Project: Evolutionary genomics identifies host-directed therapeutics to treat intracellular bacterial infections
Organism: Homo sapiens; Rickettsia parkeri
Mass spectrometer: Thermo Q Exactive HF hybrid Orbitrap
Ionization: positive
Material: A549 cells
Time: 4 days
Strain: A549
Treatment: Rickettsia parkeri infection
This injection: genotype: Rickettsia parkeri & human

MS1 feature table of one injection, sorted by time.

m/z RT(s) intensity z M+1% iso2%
118.086 618 1.5e6 - - -
823.428 618 4.7e5 3 139 -
110.009 619 2.1e6 - - -
106.086 619 1.0e6 - - -
61.040 620 9.4e5 - - -
640.045 620 5.3e5 1 18 -
100.076 620 1.8e6 - - -
587.618 620 4.2e5 3 58 -
214.033 622 3.2e5 - - -
710.364 622 2.7e5 - - -
828.423 622 1.2e6 - - -
828.256 622 1.1e6 1 7 -
88.076 622 8.1e5 - - -
828.590 622 7.1e5 - - -
709.935 622 6.8e5 - - -
444.031 622 5.5e5 - - -
710.078 622 4.9e5 - - -
594.993 622 2.6e5 - - -
100.076 623 1.9e6 - - -
74.060 623 6.3e5 - - -
827.755 623 5.2e5 1 65 -
146.980 623 2.6e5 - - -
566.998 623 2.6e5 - - -
61.040 623 1.0e6 - - -
827.922 624 1.1e6 1 16 -
710.221 624 5.0e5 - - -
828.089 624 1.4e6 - - -
125.986 624 5.9e5 - - -
709.791 624 3.6e5 - - -
358.030 625 2.0e6 1 8 3
362.985 625 2.5e5 - - -
196.161 626 2.5e5 - - -
143.997 627 9.2e5 - - -
74.060 627 6.3e5 - - -
185.023 627 3.9e5 - - -
218.984 627 2.9e5 - - -
84.960 627 1.2e6 - - -
95.049 628 1.4e6 - - -
214.148 628 3.7e5 - - -
61.040 629 9.7e5 - - -
135.101 629 7.4e5 - - -
100.076 629 1.9e6 - - -
214.030 630 3.0e5 - - -
841.617 630 2.5e5 - - -
508.003 631 2.6e5 - - -
100.076 631 1.9e6 - - -
95.049 633 1.5e6 - - -
100.076 633 2.1e6 - - -
623.946 633 1.0e6 - - -
74.060 633 6.8e5 - - -
606.920 634 1.3e6 - - -
842.118 634 2.6e5 - - -
600.919 635 4.6e5 1 20 -
214.033 635 3.3e5 - - -
102.055 635 3.7e5 - - -
617.946 635 2.4e5 - - -
61.040 636 1.1e6 - - -
106.086 636 9.3e5 - - -
95.049 636 1.4e6 - - -
125.986 637 2.8e6 - - -
74.060 637 7.6e5 - - -
554.913 638 2.5e5 - - -
118.086 638 1.6e6 - - -
84.044 638 3.0e5 - - -
74.096 639 9.5e5 - - -
841.700 639 2.9e5 - - -
100.076 640 2.1e6 - - -
841.617 640 2.5e5 3 183 -
84.960 641 6.0e5 - - -
214.145 641 3.2e5 - - -
537.661 643 7.4e5 2 42 -
125.986 644 1.9e6 - - -
100.076 645 2.1e6 - - -
599.165 646 1.3e6 2 45 -
841.534 647 2.9e5 - - -
841.702 647 3.7e5 - - -
214.108 647 3.1e5 - - -
95.049 648 1.7e6 - - -
841.867 648 3.9e5 - - -
114.091 649 9.5e5 - - -
135.102 649 7.9e5 - - -
100.076 649 2.3e6 - - -
842.118 650 2.8e5 - - -
106.086 651 1.3e6 - - -
214.149 651 3.4e5 - - -
88.076 651 1.1e6 - - -
74.060 652 8.0e5 - - -
842.201 652 2.5e5 - - -
95.049 653 1.6e6 - - -
77.039 653 6.4e5 - - -
841.615 653 3.8e5 - - -
214.144 653 2.6e5 - - -
841.783 654 6.2e5 - - -
88.076 654 1.2e6 - - -
74.096 654 1.0e6 1 7 -
107.070 654 2.5e5 - - -
214.031 655 3.8e5 - - -
214.070 655 3.6e5 - - -
118.086 656 2.0e6 - - -
114.091 656 9.5e5 - - -
841.700 657 3.6e5 - - -
88.076 657 1.2e6 - - -
129.139 658 6.1e5 - - -
841.868 659 3.8e5 - - -
95.049 659 1.9e6 - - -
114.091 659 1.1e6 - - -
214.146 660 3.8e5 - - -
142.004 661 2.3e5 - - -
95.049 662 1.9e6 - - -
106.086 662 1.4e6 - - -
841.951 662 3.4e5 - - -
214.030 662 3.3e5 - - -
842.118 662 2.8e5 - - -
74.096 665 1.0e6 - - -
88.076 666 1.5e6 - - -
135.102 666 7.9e5 1 10 -
107.070 666 2.6e5 - - -
114.091 668 9.6e5 - - -
88.076 669 1.4e6 - - -
214.029 670 2.6e5 - - -
100.076 671 2.2e6 - - -
841.868 671 3.7e5 - - -
214.150 671 2.3e5 - - -
95.049 673 2.1e6 - - -
214.147 673 3.7e5 - - -
88.076 674 1.5e6 - - -
841.699 674 2.6e5 - - -
74.060 675 9.6e5 - - -
100.076 675 2.2e6 - - -
114.091 675 1.1e6 - - -
214.150 675 3.1e5 - - -
74.096 676 1.1e6 - - -
95.049 676 2.3e6 - - -
214.033 676 3.6e5 - - -
100.076 677 2.3e6 - - -
100.076 678 2.2e6 - - -
88.076 678 1.6e6 - - -
114.066 679 3.1e5 - - -
841.868 681 2.9e5 - - -
95.049 681 2.3e6 - - -
77.039 682 6.8e5 - - -
142.004 682 2.3e5 - - -
214.149 682 2.8e5 - - -
841.783 683 2.7e5 - - -
100.076 684 2.2e6 - - -
214.070 684 4.0e5 - - -
88.076 685 1.9e6 - - -
93.074 685 1.2e6 - - -
125.071 685 3.4e5 - - -
214.029 685 3.1e5 - - -
214.108 686 3.3e5 - - -
214.099 686 1.5e6 - - -
214.147 686 3.6e5 - - -
100.076 687 2.1e6 - - -
88.076 687 1.9e6 - - -
214.033 688 3.5e5 - - -
105.045 688 2.3e5 - - -
842.035 689 3.1e5 - - -
100.076 690 2.3e6 - - -
88.076 691 2.0e6 - - -
100.076 691 2.0e6 - - -
77.039 691 7.3e5 - - -
142.004 692 2.5e5 - - -
95.049 693 2.5e6 - - -
841.951 693 2.7e5 - - -
86.060 694 3.2e5 - - -
88.076 694 2.3e6 - - -
74.096 694 1.3e6 - - -
74.060 694 1.2e6 - - -
214.145 696 3.3e5 - - -
214.030 696 3.6e5 - - -
100.076 697 2.4e6 - - -
74.060 698 1.2e6 - - -
114.091 698 1.1e6 - - -
88.076 699 2.2e6 - - -
95.049 700 2.5e6 - - -
842.034 700 4.7e5 - - -
214.108 701 3.3e5 - - -
95.049 701 2.5e6 - - -
88.076 702 2.1e6 - - -
74.060 702 1.0e6 - - -
214.070 704 4.2e5 - - -
841.951 705 8.6e5 - - -
100.076 706 2.3e6 - - -
841.784 706 6.7e5 - - -
842.034 706 6.7e5 - - -
842.117 706 4.0e5 - - -
841.534 706 3.1e5 - - -
88.076 708 2.0e6 - - -
841.868 708 8.4e5 - - -
842.201 709 3.6e5 - - -
74.060 710 9.3e5 - - -
841.617 710 4.1e5 - - -
100.076 711 2.3e6 - - -
61.040 711 1.5e6 - - -
95.049 712 2.3e6 - - -
214.149 712 3.5e5 - - -
88.076 713 1.7e6 - - -
95.049 715 1.9e6 - - -
88.076 716 1.8e6 - - -
100.076 717 2.4e6 - - -
88.076 717 1.6e6 - - -
100.076 719 2.1e6 - - -
95.049 720 1.9e6 - - -
100.076 720 2.4e6 - - -
842.201 720 3.0e5 - - -
214.029 721 2.4e5 - - -
